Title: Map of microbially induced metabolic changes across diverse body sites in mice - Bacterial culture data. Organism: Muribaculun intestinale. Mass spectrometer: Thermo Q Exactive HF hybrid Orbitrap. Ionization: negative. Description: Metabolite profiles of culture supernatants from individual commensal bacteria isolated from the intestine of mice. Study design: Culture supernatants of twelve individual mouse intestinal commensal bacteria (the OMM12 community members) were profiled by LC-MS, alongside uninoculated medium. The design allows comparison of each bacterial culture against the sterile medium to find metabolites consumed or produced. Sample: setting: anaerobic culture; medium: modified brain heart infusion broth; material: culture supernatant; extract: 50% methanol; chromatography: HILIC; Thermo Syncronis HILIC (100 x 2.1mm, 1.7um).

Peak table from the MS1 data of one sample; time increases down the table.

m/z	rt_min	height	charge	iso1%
502.250	8.62	1.6e4	-	-
315.202	8.63	1.1e5	1	11
161.045	8.63	8.8e4	-	-
406.218	8.63	7.4e4	1	18
386.239	8.63	5.7e4	-	-
333.058	8.63	5.1e4	-	-
359.192	8.63	4.9e4	-	-
306.093	8.63	4.4e4	-	-
462.182	8.63	3.9e4	-	-
203.928	8.63	3.8e4	-	-
207.050	8.63	3.6e4	-	-
404.140	8.63	2.7e4	-	-
168.066	8.63	2.5e4	-	-
340.161	8.63	2.4e4	-	-
84.009	8.63	2.0e4	-	-
416.250	8.63	2.0e4	-	-
444.172	8.63	2.0e4	-	-
270.156	8.63	1.9e4	-	-
500.282	8.63	1.6e4	-	-
491.161	8.63	1.4e4	-	-
473.271	8.63	1.4e4	-	-
444.244	8.63	1.3e4	-	-
267.010	8.63	1.2e4	-	-
430.229	8.63	1.1e4	-	-
373.207	8.64	6.1e4	-	-
322.043	8.64	5.6e4	-	-
145.931	8.64	5.2e4	-	-
224.067	8.64	3.8e4	-	-
317.145	8.64	3.8e4	-	-
389.130	8.64	3.1e4	-	-
310.151	8.64	3.0e4	-	-
171.040	8.64	2.4e4	-	-
217.118	8.64	2.1e4	-	-
402.234	8.64	2.0e4	-	-
361.135	8.64	1.8e4	-	-
115.020	8.64	1.4e4	-	-
704.235	8.64	1.2e4	-	-
244.140	8.65	1.2e5	-	-
677.335	8.65	1.1e5	1	29
175.957	8.65	1.4e4	-	-
317.109	8.65	1.3e4	-	-
169.952	8.65	1.1e4	-	-
274.151	8.66	3.2e4	-	-
172.946	8.66	2.5e4	-	-
201.051	8.66	1.7e4	-	-
318.129	8.66	1.7e4	-	-
446.260	8.66	1.2e4	-	-
219.061	8.66	1.1e4	-	-
282.119	8.68	1.1e5	-	-
313.187	8.68	9.8e4	1	13
362.049	8.68	7.2e4	1	9
260.135	8.68	5.6e4	-	-
100.926	8.68	4.4e4	-	-
549.214	8.68	4.1e4	-	-
260.087	8.68	3.8e4	-	-
211.083	8.68	3.5e4	-	-
283.103	8.68	3.4e4	-	-
259.021	8.68	2.1e4	-	-
300.047	8.68	1.9e4	-	-
443.629	8.68	1.8e4	2	38
316.059	8.68	1.7e4	-	-
247.056	8.68	1.3e4	-	-
312.130	8.68	1.1e4	-	-
375.114	8.69	1.2e5	1	12
469.276	8.69	5.0e4	1	22
259.140	8.69	2.5e4	-	-
487.208	8.69	2.4e4	2	33
239.015	8.69	2.4e4	-	-
200.934	8.69	1.6e4	-	-
460.221	8.69	1.6e4	-	-
157.967	8.69	1.4e4	-	-
174.933	8.69	1.4e4	-	-
113.926	8.70	1.1e5	-	-
142.928	8.70	6.5e4	-	-
102.932	8.70	6.4e4	-	-
129.936	8.70	6.2e4	-	-
117.919	8.70	5.7e4	-	-
114.988	8.70	4.5e4	-	-
226.965	8.70	3.6e4	-	-
128.928	8.70	3.1e4	-	-
174.925	8.70	2.4e4	-	-
97.931	8.70	2.1e4	-	-
160.935	8.70	1.5e4	-	-
163.897	8.70	1.4e4	-	-
270.156	8.70	1.3e4	-	-
303.166	8.70	1.3e4	-	-
201.957	8.72	1.1e5	1	3
302.145	8.72	5.6e4	-	-
217.118	8.72	2.7e4	-	-
361.171	8.72	2.0e4	-	-
245.946	8.72	1.3e4	-	-
378.186	8.72	1.3e4	-	-
202.957	8.72	1.2e4	-	-
301.161	8.73	5.2e4	-	-
331.161	8.73	4.6e4	-	-
345.176	8.73	2.6e4	-	-
540.169	8.73	1.4e4	-	-
375.187	8.73	1.1e4	-	-
273.155	8.74	3.5e4	-	-
492.292	8.74	1.2e4	-	-
621.198	8.75	2.2e4	-	-
186.933	8.75	1.9e4	-	-
210.949	8.75	1.7e4	-	-
395.239	8.75	1.5e4	-	-
616.292	8.75	1.1e4	-	-
229.936	8.76	9.9e4	-	-
292.922	8.76	8.6e4	-	-
216.927	8.76	8.0e4	-	-
88.988	8.76	7.6e4	-	-
347.155	8.76	5.9e4	-	-
198.892	8.76	5.2e4	-	-
226.829	8.76	4.4e4	-	-
188.941	8.76	4.3e4	1	11
296.819	8.76	4.0e4	-	-
243.930	8.76	3.8e4	-	-
203.103	8.76	2.8e4	-	-
237.896	8.76	2.7e4	-	-
80.963	8.76	2.5e4	-	-
382.074	8.76	2.3e4	-	-
288.130	8.76	2.1e4	-	-
117.019	8.76	1.7e4	-	-
251.876	8.76	1.6e4	-	-
314.904	8.76	1.5e4	-	-
132.946	8.76	1.5e4	-	-
179.884	8.76	1.4e4	-	-
157.930	8.76	1.4e4	-	-
119.976	8.76	1.4e4	-	-
227.936	8.76	1.3e4	-	-
198.894	8.76	1.2e4	-	-
198.917	8.76	1.2e4	-	-
180.899	8.76	1.2e4	-	-
195.886	8.76	1.1e4	-	-
112.040	8.77	9.1e4	1	6
278.897	8.77	6.1e4	-	-
132.867	8.77	5.9e4	-	-
260.124	8.77	5.3e4	-	-
287.993	8.77	5.0e4	-	-
504.145	8.77	3.8e4	1	19
134.864	8.77	3.2e4	-	-
129.019	8.77	2.9e4	-	-
241.891	8.77	2.5e4	-	-
180.930	8.77	2.4e4	-	-
185.946	8.77	2.2e4	-	-
224.881	8.77	1.8e4	-	-
133.014	8.77	1.8e4	-	-
134.865	8.77	1.7e4	-	-
260.887	8.77	1.7e4	-	-
186.964	8.77	1.5e4	-	-
330.869	8.77	1.5e4	-	-
136.862	8.77	1.5e4	-	-
224.802	8.77	1.4e4	-	-
390.868	8.77	1.4e4	-	-
288.107	8.77	1.1e4	-	-
190.017	8.79	9.4e4	-	-
61.988	8.79	9.0e4	-	-
208.916	8.79	8.6e4	-	-
165.018	8.79	7.7e4	1	7
101.024	8.79	6.5e4	-	-
251.912	8.79	6.2e4	-	-
137.035	8.79	6.2e4	1	8
242.942	8.79	4.0e4	-	-
216.853	8.79	3.6e4	-	-
215.066	8.79	2.7e4	-	-
403.134	8.79	2.5e4	1	16
149.045	8.79	2.3e4	-	-
531.192	8.79	2.2e4	1	25
402.197	8.79	1.8e4	-	-
306.967	8.79	1.8e4	-	-
248.908	8.79	1.7e4	-	-
180.921	8.79	1.6e4	-	-
310.878	8.79	1.4e4	-	-
333.998	8.79	1.3e4	-	-
275.124	8.80	6.1e4	-	-
96.987	8.80	4.2e4	-	-
304.912	8.80	4.0e4	-	-
515.317	8.80	2.6e4	-	-
550.189	8.80	1.8e4	-	-
503.208	8.80	1.2e4	-	-
178.948	8.81	6.6e4	-	-
296.064	8.81	5.0e4	1	10
282.156	8.82	5.0e4	1	13
195.905	8.82	1.3e4	-	-
117.928	8.83	7.9e4	-	-
96.952	8.83	1.7e4	-	-
171.910	8.85	7.5e4	-	-
117.919	8.85	3.7e4	-	-
273.192	8.85	2.2e4	-	-
301.198	8.85	1.6e4	-	-
398.250	8.85	1.1e4	-	-
158.938	8.89	5.3e4	-	-
188.949	8.89	2.3e4	-	-
118.926	8.89	1.9e4	-	-
100.914	8.89	1.8e4	-	-
157.967	8.90	1.8e4	-	-
117.924	8.90	1.3e4	-	-
114.934	8.91	3.7e4	-	-
229.951	8.91	1.2e4	-	-
117.919	8.92	6.9e4	-	-
172.946	8.92	1.6e4	-	-
243.967	8.94	8.8e4	1	6
273.977	8.94	2.0e4	-	-
569.681	8.94	1.6e4	-	-
202.957	8.94	1.1e4	-	-
100.926	8.95	5.5e4	-	-
145.931	8.95	4.0e4	-	-
115.897	8.95	1.9e4	-	-
173.962	8.95	1.2e4	-	-
90.027	8.96	2.3e4	-	-
146.927	8.96	1.9e4	-	-
578.686	8.97	3.8e4	2	49
100.914	8.99	2.1e4	-	-
245.946	8.99	1.4e4	-	-
146.927	9.00	1.8e4	-	-
100.926	9.01	5.7e4	1	6
193.926	9.02	1.7e4	-	-
102.931	9.04	8.7e4	1	2
119.924	9.04	1.5e4	-	-
119.907	9.05	2.1e4	-	-
145.926	9.09	2.0e4	-	-
100.926	9.10	6.3e4	-	-
101.924	9.10	1.7e4	-	-
160.935	9.11	1.7e4	-	-
233.930	9.11	1.3e4	-	-
101.941	9.13	2.9e4	-	-
117.918	9.14	7.9e4	-	-
100.926	9.14	6.4e4	-	-
183.933	9.14	6.0e4	-	-
97.931	9.14	3.0e4	-	-
100.952	9.14	2.2e4	-	-
115.943	9.14	1.9e4	-	-
144.955	9.14	1.1e4	-	-
100.914	9.15	2.2e4	-	-
102.937	9.16	2.0e4	-	-
119.924	9.16	1.3e4	-	-
142.928	9.19	9.8e4	-	-
146.923	9.19	4.5e4	-	-
129.936	9.20	3.1e4	-	-
174.925	9.20	1.3e4	-	-
144.890	9.21	1.1e4	-	-
146.927	9.23	1.6e4	-	-
117.924	9.24	2.5e4	-	-
146.921	9.26	5.3e4	-	-
100.926	9.28	6.3e4	-	-
100.914	9.28	2.2e4	-	-
115.897	9.28	1.8e4	-	-
224.802	9.28	1.6e4	-	-
158.900	9.28	1.3e4	-	-
98.971	9.29	1.1e4	-	-
100.914	9.32	2.2e4	-	-
331.106	9.33	2.1e4	-	-
286.093	9.33	1.1e4	-	-
101.941	9.34	2.8e4	-	-
83.930	9.34	1.5e4	-	-
146.927	9.35	1.8e4	-	-
115.897	9.38	1.7e4	-	-
119.924	9.39	1.5e4	-	-
116.035	9.40	3.3e4	-	-
100.952	9.40	2.2e4	-	-
100.926	9.43	4.6e4	-	-
115.897	9.43	1.5e4	-	-
155.873	9.44	1.2e4	-	-
101.941	9.45	2.9e4	-	-
117.055	9.45	1.1e4	-	-
97.931	9.47	2.7e4	-	-
116.035	9.48	3.1e4	-	-
189.920	9.49	2.7e4	-	-
192.928	9.52	4.0e4	-	-
145.930	9.52	2.5e4	-	-
137.891	9.52	1.9e4	-	-
115.944	9.52	1.7e4	-	-
100.914	9.53	2.1e4	-	-
83.930	9.54	1.3e4	-	-
146.927	9.57	1.7e4	-	-
115.897	9.57	1.7e4	-	-
144.891	9.57	1.1e4	-	-
171.910	9.58	1.6e4	-	-
136.892	9.58	1.5e4	-	-
83.930	9.59	1.2e4	-	-
100.926	9.61	5.3e4	-	-
145.931	9.63	2.1e4	-	-
117.924	9.63	2.1e4	-	-
100.926	9.64	5.3e4	-	-
114.934	9.67	2.7e4	-	-
224.802	9.69	1.8e4	-	-
166.053	9.69	1.3e4	-	-
179.891	9.71	1.2e4	-	-
116.035	9.72	3.2e4	-	-
101.941	9.72	2.8e4	-	-
100.914	9.74	1.9e4	-	-
144.066	9.74	1.7e4	1	5
100.952	9.76	1.7e4	-	-
100.926	9.77	5.0e4	-	-
331.106	9.77	1.8e4	-	-
312.835	9.78	3.9e4	1	24
328.808	9.81	3.0e4	1	23
352.852	9.82	1.3e4	-	-
100.952	9.83	1.6e4	-	-
134.865	9.83	1.2e4	-	-
75.008	9.85	1.9e4	-	-
117.928	9.90	5.7e4	-	-
100.914	9.92	1.5e4	-	-
101.941	9.93	1.9e4	-	-
121.904	9.96	1.4e4	-	-
195.050	9.98	1.7e4	-	-
145.931	10.00	1.4e4	-	-
117.919	10.02	5.4e4	-	-
101.941	10.02	2.2e4	-	-
100.914	10.02	1.5e4	-	-
145.931	10.04	1.5e4	-	-
100.926	10.06	3.6e4	-	-
114.934	10.09	2.0e4	-	-
100.926	10.12	3.4e4	-	-
117.919	10.19	5.3e4	-	-
100.915	10.19	1.1e4	-	-
114.934	10.21	2.0e4	-	-
116.035	10.24	3.0e4	-	-
146.927	10.25	1.3e4	-	-
101.941	10.29	1.5e4	-	-
100.952	10.29	1.1e4	-	-
116.035	10.36	2.6e4	-	-
331.107	10.36	1.2e4	-	-
127.870	10.39	1.5e4	-	-
142.050	10.39	1.3e4	-	-
100.926	10.41	3.0e4	-	-
180.973	10.47	1.4e4	-	-
97.931	10.47	1.2e4	-	-
100.926	10.49	2.6e4	-	-
207.836	10.50	7.8e4	-	-
96.969	10.52	1.6e4	-	-
199.804	10.58	1.6e4	-	-
116.035	10.62	2.5e4	-	-
209.833	10.64	2.7e4	-	-
125.873	10.64	2.4e4	-	-
101.941	10.64	1.2e4	-	-
117.928	10.72	2.7e4	-	-
146.938	10.72	1.5e4	-	-
96.969	10.74	1.3e4	-	-
116.035	10.79	2.3e4	-	-
114.934	10.79	1.3e4	-	-
144.066	10.83	1.2e4	1	10
117.919	10.88	2.5e4	-	-
197.807	10.89	5.0e4	-	-
199.804	10.89	2.1e4	-	-
195.810	10.91	4.0e4	-	-
257.818	10.91	1.5e4	-	-
100.926	10.93	1.9e4	-	-
193.926	10.95	3.4e4	-	-
117.919	10.96	2.7e4	-	-
96.969	11.02	1.2e4	-	-
117.928	11.03	2.6e4	-	-
100.926	11.03	1.9e4	-	-
101.941	11.05	1.2e4	-	-
100.926	11.06	1.7e4	-	-
114.934	11.11	1.2e4	-	-
100.926	11.15	1.8e4	-	-
116.035	11.17	2.2e4	-	-
100.926	11.20	1.9e4	-	-
100.926	11.24	1.4e4	-	-
117.919	11.26	2.7e4	-	-
116.035	11.26	2.3e4	-	-
117.928	11.31	2.6e4	-	-
116.035	11.54	2.2e4	-	-
114.934	11.55	1.1e4	-	-
146.938	11.56	1.1e4	-	-
117.919	11.62	2.8e4	-	-
100.926	11.63	1.9e4	-	-
100.926	11.67	1.5e4	-	-
146.938	11.67	1.1e4	-	-
116.035	11.69	2.1e4	-	-
331.106	11.69	1.2e4	-	-
192.928	11.74	3.7e4	-	-
117.919	11.77	2.7e4	-	-
114.934	11.77	1.2e4	-	-
116.035	11.82	2.1e4	-	-
100.926	11.84	1.2e4	-	-
98.939	11.88	6.1e4	-	-
100.926	11.91	1.7e4	-	-
117.928	11.99	2.6e4	-	-
